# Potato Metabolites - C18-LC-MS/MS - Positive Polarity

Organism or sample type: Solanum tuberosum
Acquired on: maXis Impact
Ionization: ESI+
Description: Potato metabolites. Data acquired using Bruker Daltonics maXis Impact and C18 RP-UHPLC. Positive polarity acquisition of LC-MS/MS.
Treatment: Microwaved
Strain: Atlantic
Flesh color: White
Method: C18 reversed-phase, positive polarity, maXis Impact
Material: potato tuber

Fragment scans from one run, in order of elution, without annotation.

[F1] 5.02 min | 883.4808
129.1009 24 / 147.1113 27 / 187.0698 108 / 200.1381 20 / 211.1052 22 / 228.1333 33 /
244.0912 39 / 260.1948 98 / 271.0588 58 / 283.1021 64 / 284.0919 24 / 301.1119 154 /
302.1143 31 / 369.1736 26 / 373.2761 36 / 397.1682 78 / 398.1723 25 / 414.1934 21 /
466.1919 24 / 483.2134 42 / 487.3171 39 / 493.2010 21 / 511.2104 237 / 512.2130 61 /
624.2942 252 / 625.2962 76 / 866.4647 21 / 883.4800 999

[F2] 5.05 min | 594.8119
112.0862 247 / 115.0880 231 / 120.0807 738 / 129.1026 531 / 140.0824 251 / 175.1133 276 /
177.0541 325 / 183.1504 292 / 198.1196 195 / 201.1225 423 / 208.1052 211 / 209.0931 263 /
210.0869 191 / 227.1141 280 / 321.1538 261 / 325.1032 358 / 336.6930 216 / 351.0840 572 /
376.1908 233 / 426.2234 245 / 450.2611 228 / 486.2539 999 / 486.7563 428 / 488.2547 191 /
504.2888 223 / 529.2976 204 / 539.2554 672 / 594.8184 375

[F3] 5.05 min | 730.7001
86.0982 303 / 102.0523 218 / 120.0779 446 / 129.0646 276 / 129.1012 353 / 169.0636 199 /
169.1364 308 / 186.0867 646 / 197.1261 282 / 203.1396 229 / 204.1014 319 / 207.0639 404 /
226.1199 229 / 229.1140 207 / 231.1117 236 / 242.1497 313 / 243.1335 236 / 249.1223 999 /
250.1265 234 / 254.1467 239 / 258.1056 303 / 258.1333 226 / 277.1183 757 / 298.1160 205 /
344.1877 202 / 405.1415 260 / 430.2793 210 / 546.2976 207

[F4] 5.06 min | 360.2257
86.0612 72 / 91.0538 180 / 92.0575 72 / 95.0646 62 / 105.0366 96 / 119.0488 438 /
120.0520 73 / 120.0799 131 / 129.1022 132 / 130.1004 74 / 147.0435 589 / 148.0476 72 /
157.0326 62 / 164.0443 74 / 175.0392 815 / 176.0411 106 / 179.0701 71 / 199.1119 65 /
207.0647 999 / 208.0690 98 / 209.0654 69 / 216.1229 61 / 217.1360 57 / 234.1289 78 /
234.9891 65 / 276.1765 72 / 309.0894 58 / 334.1924 60

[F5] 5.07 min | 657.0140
84.0810 46 / 101.0705 29 / 110.0714 31 / 129.1019 128 / 136.0769 47 / 145.0284 69 /
159.0910 25 / 169.0977 44 / 175.0799 38 / 177.0551 999 / 178.0587 77 / 183.1490 32 /
209.0964 73 / 212.1025 28 / 226.1190 80 / 243.1442 32 / 244.1310 29 / 261.1547 39 /
312.1224 566 / 313.1290 53 / 486.2581 44 / 607.3173 39 / 635.8294 30 / 636.3397 29 /
651.3410 34 / 651.6711 46 / 652.0006 31 / 657.0132 93

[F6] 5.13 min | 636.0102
84.0831 213 / 110.0680 234 / 120.0816 326 / 129.1010 999 / 130.0539 290 / 133.0654 231 /
136.0742 429 / 183.1133 229 / 185.1614 329 / 201.1221 349 / 207.1125 252 / 222.1198 300 /
226.1202 277 / 229.1102 334 / 240.1349 231 / 287.1690 290 / 303.1658 282 / 326.1750 236 /
358.1780 239 / 374.2090 223 / 406.7190 213 / 440.2344 275 / 473.2697 257 / 491.2532 244 /
502.2887 277 / 502.7577 259 / 570.3278 457 / 633.2902 295

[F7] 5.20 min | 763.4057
129.1037 196 / 136.0756 211 / 171.1526 117 / 183.1107 122 / 183.1436 140 / 201.1290 200 /
252.1246 123 / 346.7126 215 / 347.2112 120 / 360.7115 147 / 389.2191 128 / 395.2036 125 /
400.2350 147 / 433.7208 117 / 439.1909 242 / 446.7351 999 / 447.2316 620 / 447.7424 223 /
448.2327 120 / 463.2878 117 / 470.2701 203 / 489.2781 358 / 490.8216 120 / 503.2845 362 /
537.8459 134 / 547.3079 120 / 610.3464 233 / 622.0387 194

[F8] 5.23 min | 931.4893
120.0806 62 / 211.1431 63 / 212.1040 219 / 217.1311 114 / 219.1351 116 / 245.1287 64 /
281.1242 66 / 299.1343 188 / 346.1738 90 / 380.1924 77 / 398.2033 106 / 472.2099 63 /
485.2367 69 / 616.3275 391 / 617.3350 89 / 618.3294 64 / 772.8881 67 / 807.9262 73 /
808.9275 66 / 813.4191 97 / 821.9254 101 / 857.9589 74 / 865.4477 64 / 865.9382 66 /
928.4844 92 / 928.9828 66 / 929.4767 70 / 931.4866 999

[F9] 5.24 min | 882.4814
129.1014 145 / 183.1487 153 / 185.0924 51 / 186.1239 85 / 211.1410 68 / 300.1169 179 /
371.1537 123 / 413.2027 104 / 426.2452 48 / 428.1876 51 / 454.1944 81 / 456.2406 68 /
472.2018 159 / 484.2419 67 / 515.2875 49 / 561.2874 51 / 567.2780 100 / 585.2823 107 /
662.3295 74 / 762.4038 93 / 762.9004 58 / 763.3959 61 / 818.9415 66 / 828.9215 70 /
829.4213 78 / 864.4664 54 / 876.4392 113 / 882.4785 999

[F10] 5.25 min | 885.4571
129.1017 361 / 183.1488 327 / 185.0862 256 / 186.1210 446 / 211.1436 333 / 271.0596 316 /
298.1775 283 / 300.1167 606 / 310.2127 214 / 371.1542 341 / 413.2036 239 / 425.2382 371 /
472.1988 437 / 484.2373 368 / 557.2880 222 / 561.2839 306 / 567.2719 250 / 585.2797 611 /
586.2825 215 / 593.3185 205 / 762.3966 201 / 762.8969 262 / 828.9158 316 / 829.4125 328 /
866.4757 303 / 876.4528 260 / 882.4740 999 / 883.4837 649

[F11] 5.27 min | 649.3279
120.0801 999 / 129.1000 221 / 136.0744 289 / 155.0834 260 / 159.1191 302 / 177.1030 260 /
183.1508 239 / 185.1595 226 / 187.1379 223 / 205.0933 250 / 226.1159 226 / 228.1293 260 /
231.1509 252 / 233.1290 268 / 243.1419 402 / 249.1212 239 / 261.1209 268 / 267.1282 266 /
295.1643 234 / 302.1467 476 / 306.1399 216 / 317.1114 205 / 359.1889 208 / 374.1973 208 /
396.2276 255 / 453.1585 208 / 506.2783 218 / 538.2726 250

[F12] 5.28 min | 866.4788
101.0674 10 / 129.1025 9 / 147.0748 8 / 159.0824 11 / 183.1429 13 / 211.1376 10 /
246.1417 9 / 327.1638 8 / 343.1927 9 / 428.7532 11 / 434.1926 14 / 437.2483 9 /
486.2456 12 / 534.3022 9 / 549.8215 8 / 559.8392 8 / 563.2065 8 / 599.8146 9 /
805.9775 9 / 806.9024 8 / 820.4337 8 / 855.4195 20 / 855.9258 27 / 856.4261 32 /
863.9388 120 / 864.4373 86 / 864.9383 30 / 866.4775 999

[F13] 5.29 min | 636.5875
86.0946 242 / 120.0781 198 / 129.1003 837 / 130.0490 185 / 136.0729 200 / 157.1320 296 /
183.1456 329 / 184.1149 215 / 185.1265 617 / 203.0629 225 / 207.1099 233 / 222.1107 743 /
228.1310 242 / 276.1649 275 / 284.1231 275 / 293.1823 498 / 298.2067 285 / 326.1679 335 /
358.1670 215 / 374.1967 202 / 396.2238 999 / 396.7253 743 / 456.2429 789 / 457.2405 326 /
474.2515 437 / 475.2546 288 / 491.2552 278 / 502.2864 185

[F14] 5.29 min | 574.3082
84.0805 338 / 102.0502 303 / 110.0698 670 / 129.0994 280 / 136.0744 379 / 166.0633 248 /
169.1316 999 / 177.1116 221 / 183.1072 224 / 185.0870 265 / 195.0816 306 / 197.1274 667 /
200.1329 355 / 201.1234 233 / 213.0845 239 / 242.1435 405 / 243.1365 268 / 262.1476 347 /
301.1864 227 / 310.1137 320 / 319.1566 239 / 321.1531 239 / 341.2217 280 / 425.2088 655 /
426.2104 387 / 443.9105 518 / 451.7648 271 / 567.3141 277

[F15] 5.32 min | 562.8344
86.0958 134 / 129.0996 286 / 132.1008 126 / 181.0979 112 / 183.1492 196 / 185.1650 999 /
187.1057 379 / 198.1202 105 / 208.1060 203 / 209.0912 132 / 211.1436 127 / 213.1580 318 /
226.1163 379 / 231.1678 220 / 243.1443 373 / 244.1476 139 / 326.1689 445 / 327.1757 110 /
327.2034 139 / 339.1783 136 / 340.1566 132 / 357.1861 265 / 425.2378 124 / 440.2140 112 /
455.2954 185 / 551.3297 145 / 552.3052 152 / 556.3283 132

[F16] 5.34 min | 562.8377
86.0965 142 / 129.1018 215 / 132.1017 131 / 183.1488 159 / 185.1640 999 / 186.1663 109 /
187.1075 420 / 198.1217 134 / 208.1065 163 / 209.0921 153 / 213.1592 402 / 215.1043 150 /
225.1334 106 / 226.1178 292 / 231.1688 185 / 243.1447 455 / 325.1851 175 / 326.1720 430 /
327.1976 140 / 340.1613 122 / 357.1880 291 / 425.2406 170 / 440.2149 155 / 447.7549 142 /
455.2952 125 / 456.2552 118 / 552.3143 129 / 556.3330 97

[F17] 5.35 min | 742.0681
129.1028 65 / 157.0965 63 / 169.1338 61 / 183.1502 60 / 185.0949 40 / 186.1254 55 /
197.1277 95 / 203.0660 51 / 211.1439 113 / 254.1608 75 / 274.1021 56 / 300.1173 130 /
301.1187 45 / 371.1553 98 / 413.2025 46 / 425.2394 94 / 454.1915 75 / 455.2592 49 /
472.2029 62 / 472.2867 999 / 473.2898 271 / 474.2890 45 / 484.2362 52 / 567.2770 41 /
704.0391 79 / 704.3724 86 / 704.7037 41 / 742.0679 164

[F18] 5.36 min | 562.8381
86.0968 328 / 129.1022 270 / 132.1017 115 / 183.1483 223 / 185.1653 999 / 186.1655 103 /
187.1067 508 / 208.1081 235 / 209.0927 193 / 211.1440 102 / 213.1594 293 / 225.1338 135 /
226.1187 326 / 231.1690 140 / 243.1453 414 / 244.1487 97 / 308.1599 114 / 325.1871 183 /
326.1703 461 / 327.1772 123 / 327.1979 94 / 339.1748 103 / 340.1626 152 / 357.1876 269 /
425.2404 106 / 440.2152 172 / 455.2944 105 / 552.3186 126

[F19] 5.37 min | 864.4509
183.1460 80 / 185.1647 505 / 199.1089 158 / 213.1591 999 / 214.1620 185 / 227.1019 366 /
326.1709 196 / 326.2425 190 / 340.1861 104 / 385.2555 133 / 439.2541 68 / 556.3195 200 /
557.3270 67 / 651.4033 67 / 671.3521 81 / 692.8249 71 / 701.8329 715 / 702.3330 475 /
702.8334 225 / 703.3333 113 / 758.3764 256 / 758.8749 318 / 759.3781 101 / 799.4064 121 /
860.4451 75 / 861.4426 121 / 862.4563 153 / 864.4537 289

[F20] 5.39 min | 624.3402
84.0808 43 / 86.0973 43 / 120.0812 179 / 129.1016 97 / 159.1128 35 / 166.0861 229 /
183.1501 42 / 185.1637 132 / 187.1075 69 / 207.1144 55 / 213.1602 40 / 253.1177 218 /
254.1210 35 / 326.1707 145 / 358.1735 58 / 393.9695 47 / 425.2361 35 / 440.2126 34 /
448.2465 51 / 448.7485 43 / 455.9879 54 / 456.2797 50 / 475.9930 56 / 477.9884 68 /
540.0065 152 / 558.0161 48 / 570.3234 85 / 622.0291 999

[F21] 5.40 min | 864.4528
84.0814 540 / 110.0712 917 / 120.0823 412 / 129.1030 505 / 130.0651 587 / 136.0745 333 /
156.0779 376 / 159.0924 422 / 161.1052 437 / 163.1120 351 / 185.1653 387 / 187.0677 412 /
195.0802 437 / 211.1422 380 / 213.1592 888 / 227.1033 838 / 233.1188 748 / 251.1252 455 /
326.1735 440 / 349.1597 766 / 377.1560 587 / 563.2214 917 / 564.2227 340 / 701.8339 999 /
702.3293 677 / 702.8302 587 / 860.3644 372 / 864.4642 623

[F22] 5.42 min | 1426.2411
110.0712 304 / 129.0638 122 / 130.0611 82 / 138.0544 95 / 204.0800 93 / 209.1037 80 /
235.1430 78 / 318.1396 82 / 324.1307 159 / 349.1585 157 / 377.1529 291 / 378.1606 136 /
420.1988 102 / 448.1911 265 / 563.2166 999 / 564.2230 274 / 565.2186 110 / 1070.1597 85 /
1346.2084 97 / 1368.2039 109 / 1368.5491 97 / 1385.2233 79 / 1409.0652 79 / 1409.3044 79 /
1414.0426 136 / 1420.5458 117 / 1420.9281 99 / 1426.2457 786

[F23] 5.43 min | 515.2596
86.0957 143 / 98.9830 129 / 115.0821 129 / 120.0794 693 / 127.0368 136 / 129.1022 406 /
136.0771 188 / 155.1161 183 / 173.0212 124 / 183.0023 185 / 183.1197 126 / 193.1074 351 /
226.1197 232 / 235.0953 125 / 253.0915 163 / 263.1358 176 / 269.1058 450 / 308.1150 285 /
320.1131 132 / 338.1253 128 / 356.1380 170 / 366.1389 121 / 398.3384 999 / 399.3406 427 /
400.3430 135 / 442.2242 139 / 469.2225 193 / 470.2262 135

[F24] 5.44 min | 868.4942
145.1000 5 / 866.3478 5 / 866.4765 439 / 866.8820 7 / 868.4940 999

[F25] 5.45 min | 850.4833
110.0715 51 / 110.0999 49 / 120.0800 55 / 124.0388 48 / 159.0885 84 / 174.0565 46 /
197.1271 56 / 199.1061 56 / 221.1034 50 / 234.1156 56 / 249.0946 99 / 261.1223 51 /
263.1357 68 / 267.1104 55 / 309.1490 49 / 315.1858 61 / 435.1544 67 / 732.3647 51 /
732.9083 52 / 748.8682 55 / 789.7114 68 / 810.3410 49 / 834.2818 50 / 834.7241 48 /
836.1263 48 / 838.4945 53 / 841.5338 46 / 850.4810 999

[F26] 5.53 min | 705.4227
86.0978 267 / 104.0530 163 / 127.0366 182 / 129.1009 250 / 130.0529 170 / 171.1149 199 /
173.1285 323 / 185.1655 416 / 187.1071 999 / 199.1770 182 / 201.1184 311 / 211.0211 163 /
213.1600 350 / 214.1745 192 / 217.0852 197 / 226.1201 177 / 226.1644 192 / 227.0987 190 /
233.1476 224 / 282.1851 243 / 300.1880 255 / 372.2158 195 / 400.1802 182 / 458.1356 185 /
510.2740 158 / 655.6335 168 / 681.3677 187 / 703.3758 170

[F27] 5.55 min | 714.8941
129.1017 117 / 157.0969 49 / 169.1346 102 / 170.1362 45 / 183.1503 70 / 185.0947 39 /
186.1227 70 / 197.1286 76 / 203.0641 90 / 211.1441 56 / 254.1586 46 / 274.1024 55 /
287.1693 41 / 300.1201 127 / 371.1560 57 / 378.7131 53 / 387.2255 76 / 425.2398 96 /
454.1917 72 / 472.2036 88 / 484.2356 53 / 486.3073 69 / 544.3181 63 / 552.8289 999 /
553.3301 609 / 553.8311 289 / 554.3353 61 / 585.2830 50

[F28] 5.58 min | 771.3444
117.0602 189 / 129.1003 127 / 145.0785 148 / 159.0918 985 / 160.0968 126 / 169.0768 243 /
170.0596 295 / 171.0918 232 / 172.1024 186 / 181.0976 256 / 187.0856 251 / 199.0866 127 /
199.1067 182 / 199.1399 198 / 204.1134 315 / 209.0904 242 / 215.0802 629 / 216.0880 163 /
229.1515 171 / 293.2041 150 / 314.1502 677 / 316.1678 455 / 342.1480 216 / 360.1562 999 /
361.1574 249 / 395.1708 694 / 396.1742 223 / 771.3414 151

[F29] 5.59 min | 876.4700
101.0724 264 / 110.0725 278 / 129.1000 999 / 136.0762 412 / 183.1490 367 / 184.1487 260 /
198.1171 421 / 201.1240 273 / 242.1551 260 / 279.1792 264 / 285.1610 269 / 287.1185 309 /
324.2569 269 / 326.1667 327 / 362.1610 336 / 367.1158 269 / 391.1944 291 / 546.2849 327 /
660.0954 273 / 728.4153 278 / 815.9570 278 / 859.4194 282 / 867.1250 273 / 873.4534 269 /
873.8000 296 / 874.1623 322 / 874.8239 372 / 876.4669 345

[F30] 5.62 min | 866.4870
101.0684 17 / 103.0571 20 / 118.0877 16 / 120.0774 19 / 157.1028 18 / 158.0508 19 /
197.0997 16 / 197.1304 21 / 204.0850 18 / 211.0874 17 / 213.1696 16 / 227.1071 18 /
237.1320 18 / 298.1760 18 / 335.6733 17 / 362.2139 16 / 422.1638 18 / 495.2386 25 /
535.2668 17 / 818.9333 18 / 826.6011 17 / 859.6921 17 / 862.4915 39 / 863.4935 57 /
864.3585 29 / 864.4727 976 / 864.6553 19 / 866.4881 999
